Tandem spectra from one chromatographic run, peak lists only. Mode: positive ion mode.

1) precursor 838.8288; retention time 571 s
184.0681 (30) | 200.9492 (29) | 207.9922 (32) | 224.9484 (27) | 226.9496 (79) | 227.9432 (37) | 237.1046 (24) | 252.1274 (43) | 329.2443 (31) | 362.9179 (87) | 363.9271 (29) | 430.9073 (100) | 431.9069 (29) | 447.8867 (25) | 498.8856 (26) | 499.9030 (26) | 606.3701 (24) | 624.8120 (33) | 749.7696 (24) | 756.7063 (23) | 770.4877 (29) | 774.4864 (23)

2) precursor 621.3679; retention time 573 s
148.9405 (55) | 216.9269 (85) | 226.9467 (77) | 228.9509 (62) | 242.9256 (76) | 262.1379 (70) | 268.9318 (69) | 280.9461 (63) | 282.3020 (63) | 293.1240 (62) | 293.1649 (61) | 341.2027 (59) | 348.1859 (77) | 404.9066 (63) | 441.1857 (77) | 479.2476 (62) | 483.1854 (63) | 526.7838 (70) | 562.7736 (87) | 602.1921 (72) | 619.5303 (69) | 621.3724 (100)

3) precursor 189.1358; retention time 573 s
134.0943 (100) | 135.0974 (22) | 135.8445 (11) | 146.1076 (13) | 148.1159 (17) | 149.1183 (57) | 149.1470 (6) | 158.0876 (15) | 159.0851 (17) | 159.1303 (14) | 173.9902 (5) | 174.1128 (17) | 189.1325 (18)

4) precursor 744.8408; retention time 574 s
200.9492 (100) | 201.9576 (29) | 226.9480 (50) | 267.9732 (38) | 270.9737 (23) | 334.9454 (25) | 336.9259 (76) | 337.9189 (27) | 353.2509 (22) | 380.9518 (25) | 402.1801 (30) | 404.9105 (68) | 406.9269 (22) | 422.8373 (24) | 424.8983 (29) | 431.1649 (23) | 474.9961 (22) | 496.3319 (25) | 577.7770 (22) | 596.7202 (25) | 659.8433 (23) | 742.8214 (21)

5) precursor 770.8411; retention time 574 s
106.9473 (18) | 129.9849 (19) | 158.9621 (56) | 184.0717 (28) | 200.9466 (19) | 216.9146 (17) | 226.9486 (91) | 227.9556 (17) | 285.9182 (19) | 362.1524 (18) | 362.9198 (100) | 363.9355 (17) | 378.9191 (20) | 414.2749 (21) | 430.9090 (50) | 432.8401 (19) | 450.8440 (19) | 453.5101 (24) | 627.5162 (17) | 628.8130 (18) | 629.5568 (18) | 734.7939 (19)

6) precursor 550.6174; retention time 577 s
140.9529 (15) | 180.9467 (16) | 192.0726 (16) | 193.0778 (12) | 200.9518 (18) | 209.0325 (19) | 221.1115 (19) | 256.8834 (21) | 298.9141 (11) | 300.8820 (13) | 345.2251 (19) | 391.1850 (14) | 405.0388 (17) | 413.2539 (14) | 417.1681 (15) | 434.9004 (13) | 437.1735 (13) | 458.8531 (15) | 547.3807 (22) | 547.4552 (15) | 548.5966 (13) | 550.6156 (100)

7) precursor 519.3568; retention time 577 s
134.9993 (8) | 153.0858 (12) | 200.9451 (8) | 207.1665 (11) | 249.9139 (10) | 265.9669 (9) | 277.1031 (10) | 278.9781 (9) | 295.1208 (11) | 351.2526 (10) | 358.1378 (10) | 367.1804 (9) | 406.6987 (8) | 407.2320 (43) | 408.2365 (19) | 409.2351 (10) | 460.3464 (9) | 463.3445 (8) | 464.3003 (8) | 481.0835 (8) | 517.2352 (9) | 519.3550 (100)

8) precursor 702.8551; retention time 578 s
158.9579 (17) | 211.0978 (11) | 226.9487 (100) | 227.9492 (18) | 243.9440 (11) | 253.1111 (13) | 262.0960 (14) | 279.2574 (12) | 282.1248 (12) | 294.9337 (15) | 362.9214 (20) | 365.9192 (12) | 376.2045 (13) | 390.8426 (12) | 405.1990 (17) | 408.8889 (12) | 413.1739 (13) | 534.8260 (15) | 589.3391 (12) | 633.4377 (12) | 700.4669 (33) | 700.5114 (11)

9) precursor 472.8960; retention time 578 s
92.0206 (19) | 132.9858 (18) | 135.0008 (100) | 142.9494 (17) | 158.9619 (20) | 200.9494 (43) | 206.8200 (6) | 218.9712 (20) | 222.9055 (14) | 268.1654 (20) | 290.9406 (13) | 308.1156 (16) | 310.9061 (21) | 313.0468 (19) | 317.2085 (20) | 383.1029 (20) | 440.8179 (23) | 470.2542 (11) | 470.5564 (15) | 471.2517 (13) | 471.3597 (17) | 471.3900 (15)

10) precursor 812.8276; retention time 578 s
146.9773 (39) | 150.1208 (58) | 158.9610 (61) | 184.0651 (59) | 200.9516 (64) | 207.9962 (100) | 208.9980 (39) | 218.0768 (44) | 226.9480 (42) | 268.9351 (39) | 270.9687 (65) | 282.2686 (36) | 336.9232 (57) | 362.9297 (39) | 404.9056 (62) | 455.3113 (34) | 472.9004 (40) | 472.9294 (44) | 540.8710 (36) | 619.7829 (36) | 640.8976 (37) | 697.5268 (36)

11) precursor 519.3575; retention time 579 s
135.0038 (4) | 158.9722 (3) | 200.9464 (3) | 231.0595 (3) | 237.1444 (3) | 244.9771 (3) | 268.9286 (4) | 295.1142 (10) | 296.1164 (4) | 322.8693 (3) | 333.1589 (4) | 352.1632 (3) | 382.2814 (3) | 407.2321 (28) | 407.3417 (4) | 408.2373 (6) | 408.6677 (3) | 463.2888 (4) | 472.7953 (3) | 517.2352 (4) | 517.3781 (6) | 519.3571 (100)

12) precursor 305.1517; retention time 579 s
137.0068 (50) | 212.2328 (100) | 213.2313 (27) | 215.0281 (67) | 249.1469 (50)

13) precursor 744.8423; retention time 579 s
158.9646 (34) | 184.0708 (33) | 200.9483 (100) | 201.9520 (30) | 226.9480 (70) | 265.9572 (73) | 270.9769 (43) | 271.9920 (28) | 294.9326 (35) | 298.9863 (37) | 315.0500 (28) | 336.9202 (91) | 338.9529 (30) | 362.9255 (29) | 404.9050 (70) | 430.8984 (29) | 437.1985 (30) | 471.1566 (33) | 533.8884 (28) | 546.7896 (33) | 600.8840 (31) | 612.0533 (28)

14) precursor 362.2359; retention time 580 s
90.9736 (9) | 148.1086 (13) | 149.0280 (16) | 158.9583 (17) | 217.0289 (9) | 226.9587 (11) | 230.0527 (26) | 233.0828 (7) | 240.0556 (8) | 242.0489 (13) | 315.0924 (10) | 360.2575 (6) | 360.3330 (11) | 362.2355 (100)

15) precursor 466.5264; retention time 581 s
129.9804 (4) | 134.0136 (2) | 137.0528 (4) | 140.1460 (4) | 195.1157 (5) | 197.9671 (2) | 209.1131 (3) | 210.0062 (3) | 222.9114 (3) | 226.9542 (5) | 240.9166 (3) | 242.2727 (4) | 243.2776 (4) | 243.9223 (4) | 257.1609 (2) | 329.2501 (4) | 334.3083 (4) | 336.1813 (2) | 342.8294 (3) | 408.8206 (2) | 464.1888 (2) | 466.5274 (100)

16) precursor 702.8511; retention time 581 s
158.9624 (33) | 187.0638 (13) | 197.9699 (12) | 226.9489 (100) | 227.9452 (14) | 235.1766 (17) | 282.2686 (14) | 295.9281 (13) | 302.1364 (11) | 320.1443 (14) | 338.0083 (13) | 339.2864 (14) | 346.1575 (11) | 362.9170 (24) | 366.8906 (12) | 430.9086 (13) | 466.5243 (14) | 572.7651 (12) | 605.4490 (11) | 698.9835 (11) | 699.4676 (12) | 700.4684 (73)

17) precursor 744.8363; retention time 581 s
150.1232 (33) | 270.9759 (34) | 295.9418 (31) | 308.8916 (28) | 325.1728 (32) | 336.9219 (60) | 384.1787 (37) | 404.9120 (70) | 405.9124 (30) | 416.3109 (33) | 469.9134 (48) | 472.2070 (28) | 472.8920 (100) | 474.9359 (24) | 520.9397 (26) | 540.8807 (40) | 541.8974 (26) | 607.5369 (26) | 634.8459 (24) | 645.3541 (27) | 741.7479 (26) | 742.5015 (28)

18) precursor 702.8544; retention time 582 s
135.0015 (10) | 158.9633 (23) | 176.0676 (10) | 226.9484 (100) | 235.1741 (21) | 294.9322 (21) | 295.0010 (12) | 296.9320 (10) | 337.2001 (11) | 339.2827 (10) | 343.1833 (10) | 348.1599 (11) | 351.9355 (14) | 352.9143 (12) | 362.9240 (58) | 430.9019 (12) | 466.8166 (11) | 522.8174 (11) | 566.8838 (13) | 619.5649 (11) | 700.4711 (30) | 700.5259 (15)

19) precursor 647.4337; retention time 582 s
94.9686 (25) | 102.0648 (29) | 158.9645 (27) | 200.9492 (28) | 226.9484 (23) | 234.0804 (27) | 239.9577 (34) | 242.9256 (28) | 264.9196 (28) | 265.9555 (25) | 280.9060 (23) | 375.9420 (27) | 506.0982 (33) | 509.3763 (29) | 520.5037 (25) | 521.5076 (29) | 535.3242 (26) | 611.4134 (25) | 616.8187 (23) | 645.4688 (26) | 645.5209 (23) | 647.4388 (100)

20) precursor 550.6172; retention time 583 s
107.9582 (8) | 134.0182 (14) | 135.0038 (15) | 155.0670 (11) | 158.9697 (19) | 162.9387 (16) | 200.9436 (14) | 202.0453 (11) | 244.9927 (11) | 259.9258 (14) | 260.8988 (12) | 261.0821 (13) | 270.2749 (7) | 272.9151 (9) | 291.0493 (16) | 292.1980 (10) | 298.9126 (15) | 403.2344 (9) | 464.8150 (11) | 496.7886 (16) | 548.3217 (12) | 550.6153 (100)

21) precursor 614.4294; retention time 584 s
158.9603 (12) | 191.1387 (13) | 192.9230 (12) | 202.9516 (14) | 228.9449 (13) | 230.9215 (14) | 275.1751 (16) | 276.9276 (14) | 285.2690 (13) | 298.9141 (12) | 308.9091 (15) | 336.9225 (12) | 343.1344 (13) | 367.9091 (11) | 413.0808 (11) | 465.2227 (18) | 466.8725 (12) | 502.3051 (22) | 503.3125 (13) | 568.5150 (12) | 612.7921 (15) | 614.4307 (100)

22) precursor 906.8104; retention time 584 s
216.9188 (35) | 226.9483 (83) | 231.0757 (32) | 265.9539 (34) | 270.9722 (37) | 309.1610 (38) | 336.9225 (37) | 362.9126 (34) | 410.8471 (32) | 430.9084 (100) | 455.3131 (38) | 479.1953 (32) | 485.8927 (29) | 498.8623 (30) | 498.8995 (36) | 499.8950 (54) | 505.8744 (36) | 566.8896 (62) | 635.8693 (30) | 743.7438 (31) | 770.8228 (30) | 845.6261 (37)

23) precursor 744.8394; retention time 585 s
135.0050 (18) | 195.0045 (19) | 200.9465 (31) | 203.9906 (21) | 206.0679 (23) | 226.9460 (30) | 265.9644 (18) | 270.9820 (29) | 271.9789 (16) | 329.1143 (18) | 336.9250 (100) | 401.3504 (21) | 401.9327 (23) | 404.9041 (47) | 468.5382 (18) | 472.8812 (23) | 472.9267 (16) | 473.8951 (20) | 474.9484 (20) | 498.8268 (16) | 660.3853 (26) | 697.3375 (18)

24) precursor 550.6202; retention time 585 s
125.1301 (23) | 158.9621 (12) | 194.9879 (24) | 226.9497 (18) | 258.9321 (17) | 268.2990 (20) | 286.9151 (14) | 310.9026 (18) | 343.2128 (19) | 345.2399 (19) | 396.8934 (18) | 413.3438 (19) | 424.1848 (20) | 442.2188 (19) | 467.5178 (14) | 495.4411 (17) | 497.2752 (76) | 498.2846 (20) | 532.8167 (13) | 548.3962 (12) | 548.6759 (18) | 550.6230 (100)

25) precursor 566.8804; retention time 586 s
158.9609 (65) | 176.9745 (10) | 200.9492 (12) | 203.1302 (11) | 226.9483 (100) | 227.9507 (8) | 239.9569 (8) | 253.0636 (8) | 294.9343 (11) | 298.9106 (9) | 308.8916 (8) | 322.8701 (7) | 327.2288 (8) | 332.2121 (8) | 362.9065 (7) | 431.9628 (8) | 447.2804 (7) | 450.3962 (8) | 464.5062 (11) | 469.3268 (8) | 535.3186 (11) | 565.2933 (8)

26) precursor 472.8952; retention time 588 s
117.0502 (27) | 123.0352 (23) | 135.0004 (33) | 158.9650 (25) | 172.1173 (28) | 183.1324 (20) | 194.1134 (17) | 200.9498 (100) | 202.9856 (15) | 213.0250 (18) | 226.9377 (15) | 230.9396 (20) | 244.8899 (19) | 257.1705 (10) | 270.9034 (19) | 280.0594 (16) | 316.8400 (16) | 331.2225 (16) | 349.1632 (12) | 421.8639 (18) | 432.8567 (14) | 471.3204 (36)

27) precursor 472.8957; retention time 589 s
107.9685 (6) | 122.0966 (30) | 135.0000 (50) | 147.0014 (16) | 158.9646 (25) | 162.0406 (18) | 191.1002 (29) | 200.9490 (100) | 202.9827 (20) | 208.0267 (17) | 237.1107 (20) | 242.1104 (27) | 244.9802 (16) | 270.9624 (10) | 271.1164 (19) | 295.1446 (28) | 361.1571 (19) | 387.2509 (18) | 415.3450 (18) | 428.7878 (23) | 471.3142 (42) | 471.3590 (22)

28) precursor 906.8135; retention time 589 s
134.9969 (32) | 158.9626 (62) | 226.9483 (73) | 243.9502 (28) | 276.9243 (36) | 293.9901 (32) | 362.9211 (72) | 364.9148 (31) | 430.9077 (100) | 499.8872 (28) | 514.7805 (28) | 518.3266 (31) | 519.1153 (29) | 552.8654 (28) | 566.8760 (41) | 567.8935 (28) | 606.1005 (36) | 634.8746 (45) | 703.8483 (33) | 753.2612 (43) | 760.1975 (37) | 821.4691 (28)

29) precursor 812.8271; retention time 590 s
150.1232 (100) | 151.0806 (28) | 151.1278 (26) | 184.0683 (92) | 200.9497 (34) | 201.9548 (21) | 207.9992 (38) | 226.9463 (60) | 336.9286 (40) | 338.9669 (25) | 385.1780 (24) | 401.9367 (19) | 404.9028 (32) | 430.9087 (27) | 469.3304 (21) | 472.9034 (27) | 474.9255 (20) | 476.3634 (20) | 584.8690 (22) | 609.7906 (23) | 627.5161 (20) | 735.9758 (20)

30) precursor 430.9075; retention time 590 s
90.9717 (18) | 140.9506 (15) | 158.0501 (5) | 158.9617 (100) | 159.8818 (6) | 159.9850 (9) | 226.9412 (51) | 278.9016 (15) | 293.1206 (15) | 311.2830 (16) | 311.3063 (12) | 314.2310 (10) | 362.8989 (21) | 373.2150 (15) | 375.2632 (13) | 384.1982 (9) | 405.2871 (12) | 415.2193 (11) | 429.2825 (11) | 429.3201 (13)

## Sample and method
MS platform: maXis
Study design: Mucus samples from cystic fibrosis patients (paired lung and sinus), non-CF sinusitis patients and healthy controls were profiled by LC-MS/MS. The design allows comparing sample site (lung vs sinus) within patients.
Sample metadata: run type: blank
Title: CF sinusitis samples
